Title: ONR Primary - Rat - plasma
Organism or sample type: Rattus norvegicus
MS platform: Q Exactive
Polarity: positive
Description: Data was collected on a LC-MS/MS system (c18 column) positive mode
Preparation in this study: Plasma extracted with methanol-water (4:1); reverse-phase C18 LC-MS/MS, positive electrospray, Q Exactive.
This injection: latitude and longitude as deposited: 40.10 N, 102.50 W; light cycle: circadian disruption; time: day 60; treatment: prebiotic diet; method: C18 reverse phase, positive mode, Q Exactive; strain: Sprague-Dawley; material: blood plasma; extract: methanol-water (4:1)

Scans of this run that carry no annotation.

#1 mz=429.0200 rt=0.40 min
56.965 8
136.062 7
164.023 3
199.075 8
217.086 4
225.055 22
243.065 30
261.076 8
269.044 14
287.055 58
288.058 3
305.066 22
331.045 100
332.047 6
349.056 7

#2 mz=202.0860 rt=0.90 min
156.081 19
157.076 6
184.076 100
185.079 6
202.086 47

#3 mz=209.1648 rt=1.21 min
55.055 9
82.065 12
83.086 28
100.112 100
110.060 10
139.086 13
149.060 13
209.166 52

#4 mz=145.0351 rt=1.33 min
84.960 14
97.007 8
102.054 3
118.065 25
122.019 100

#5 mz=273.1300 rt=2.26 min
58.065 25
84.960 3
232.927 3
273.130 100

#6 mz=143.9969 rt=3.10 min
60.958 5
78.997 5
84.960 100
97.008 28
98.096 2
102.013 3
102.948 2
102.970 22
120.024 65
120.981 13
121.966 7
122.019 91

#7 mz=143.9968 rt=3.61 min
56.965 4
60.958 2
84.960 93
97.008 21
102.013 2
102.970 19
120.024 47
120.981 9
121.966 10
122.019 100

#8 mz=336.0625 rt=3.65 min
147.832 20
336.062 100

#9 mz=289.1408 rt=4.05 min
97.993 7
160.022 17
213.048 14
242.906 15
289.141 100

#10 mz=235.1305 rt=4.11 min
65.950 6
102.055 7
120.930 8
149.985 7
188.924 8
189.044 6
193.930 16
211.941 12
235.131 100

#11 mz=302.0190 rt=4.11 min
56.050 3
70.065 20
71.930 4
72.937 14
84.960 4
90.948 6
97.076 4
99.092 4
99.948 3
107.950 3
112.099 100
114.935 5
115.979 4
116.951 5
125.961 5
130.967 5
132.945 4
148.978 3
150.993 3
153.010 3
156.090 4
157.006 6
159.969 3
174.008 4
229.999 3
243.006 6
251.268 3
256.881 4
302.019 15

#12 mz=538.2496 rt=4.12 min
148.004 100
158.982 3
230.101 4
303.836 4
339.910 3
395.256 19
413.265 20
484.249 6
502.260 7
535.697 4
538.253 16

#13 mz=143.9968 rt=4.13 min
60.958 6
60.987 3
79.018 9
84.960 73
88.023 9
97.008 24
102.013 2
102.970 20
120.024 58
120.965 2
120.981 9
121.966 13
122.019 100
128.062 3

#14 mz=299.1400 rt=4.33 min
67.889 5
112.099 8
222.130 6
225.102 7
254.222 6
271.143 21
278.949 7
299.138 100

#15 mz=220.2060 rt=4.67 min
63.071 2
65.945 3
67.970 2
72.875 2
103.041 3
125.881 3
138.959 13
156.970 39
195.119 3
220.206 100

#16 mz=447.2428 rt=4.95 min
66.030 5
70.949 6
302.247 8
411.221 15
429.232 9
447.242 100

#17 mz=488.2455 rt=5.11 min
88.983 4
112.896 4
409.183 6
411.198 50
429.207 71
447.219 100
448.220 7
465.230 6

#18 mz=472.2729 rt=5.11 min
80.948 45
179.836 5
272.324 5
431.246 69
432.249 8
449.257 100
450.261 7

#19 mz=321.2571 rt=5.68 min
139.919 6
146.099 6
195.811 6
274.852 25
321.259 100

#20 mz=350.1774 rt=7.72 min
55.935 3
59.897 2
66.898 2
70.958 3
71.929 3
72.937 6
90.947 5
109.042 3
119.095 3
193.814 3
303.104 4
305.119 12
307.135 46
309.150 78
310.153 5
325.147 6
327.162 100
328.166 6

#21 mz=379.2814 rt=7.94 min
64.931 3
138.929 3
269.192 3
337.167 7
338.170 5
339.164 3
359.385 3
379.282 100

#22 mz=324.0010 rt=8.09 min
57.999 2
58.002 3
80.948 4
91.027 3
92.038 3
105.042 3
107.058 7
112.930 7
135.984 3
158.959 13
181.950 7
182.996 4
195.966 4
196.938 5
196.998 21
197.014 3
198.954 27
200.970 5
212.970 17
218.024 3
220.997 3
221.278 3
222.955 4
238.000 12
239.008 13
251.980 7
264.988 100
280.011 3
281.990 6
282.999 18
324.002 16

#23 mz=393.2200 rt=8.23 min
61.083 3
72.937 4
130.979 4
160.125 4
212.753 3
228.870 4
307.135 22
309.151 22
311.167 16
327.162 17
329.178 100
330.181 5
347.188 48

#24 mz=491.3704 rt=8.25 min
57.070 13
116.977 7
249.981 7
254.854 6
356.145 7
379.167 9
396.241 6
491.370 100

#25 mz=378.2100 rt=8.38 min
72.938 5
74.913 4
79.030 3
88.969 3
90.947 4
98.014 3
333.150 7
335.166 51
336.170 6
337.182 100
338.183 6
353.176 7
355.193 88
356.196 5

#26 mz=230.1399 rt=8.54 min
148.088 12
154.165 6
160.841 7
181.920 6
213.113 6
215.926 9
230.141 100

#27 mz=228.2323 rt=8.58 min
54.002 6
58.906 7
211.126 12
228.233 100

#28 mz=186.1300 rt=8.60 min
83.086 2
88.022 11
112.838 1
121.966 7
122.964 8
125.001 1
186.128 100

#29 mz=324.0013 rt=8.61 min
50.946 3
58.072 3
63.944 3
64.016 4
82.066 4
95.903 3
101.875 3
105.042 4
107.058 13
108.013 3
112.930 5
158.959 8
181.951 13
196.938 8
196.998 16
198.953 35
212.970 14
222.954 4
238.002 7
239.010 25
264.988 100
265.990 5
282.998 7
324.003 27

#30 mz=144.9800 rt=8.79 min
62.929 20
103.956 10
121.966 100
144.982 4

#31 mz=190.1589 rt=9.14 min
148.087 6
149.023 35
190.159 100

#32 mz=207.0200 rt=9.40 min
54.996 3
115.964 100
116.972 5
133.975 44
156.991 4
184.002 14

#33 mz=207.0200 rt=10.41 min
115.964 100
116.972 4
133.975 33
156.991 3
165.990 8
172.984 2
184.002 14
195.110 2

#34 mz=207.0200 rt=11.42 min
115.964 100
116.972 3
133.975 39
156.991 3
165.991 7
184.002 12

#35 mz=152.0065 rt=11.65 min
69.074 4
70.017 4
74.958 4
78.999 10
88.004 100
89.002 6
97.009 76
98.007 6
100.014 19
106.014 5
111.020 5
115.964 29
133.975 11
138.980 10
139.063 4

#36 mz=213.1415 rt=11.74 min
56.064 2
69.070 3
90.903 5
129.048 28
131.027 5
131.930 26
134.965 2
145.043 47
147.022 3
149.940 86
167.951 4
170.191 3
172.955 4
179.100 10
195.131 24
197.110 12
213.141 100

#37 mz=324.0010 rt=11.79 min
64.016 4
69.919 3
94.063 4
107.058 7
112.930 6
129.932 5
158.959 18
181.951 15
195.968 5
196.939 7
196.998 23
198.953 32
207.991 4
212.969 18
238.001 8
239.008 8
243.030 4
251.979 5
264.988 100
265.991 4
281.992 5
282.998 7
324.002 21

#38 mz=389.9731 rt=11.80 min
90.977 26
91.114 4
97.045 4
97.051 5
108.088 5
130.995 5
132.003 88
146.019 41
149.899 8
165.955 6
169.925 7
204.941 11
208.851 5
218.956 8
222.952 10
249.730 5
251.993 10
253.024 22
264.986 7
273.962 32
273.993 5
279.003 43
291.973 100
301.992 41
304.978 8
321.982 29
345.984 53
389.973 28
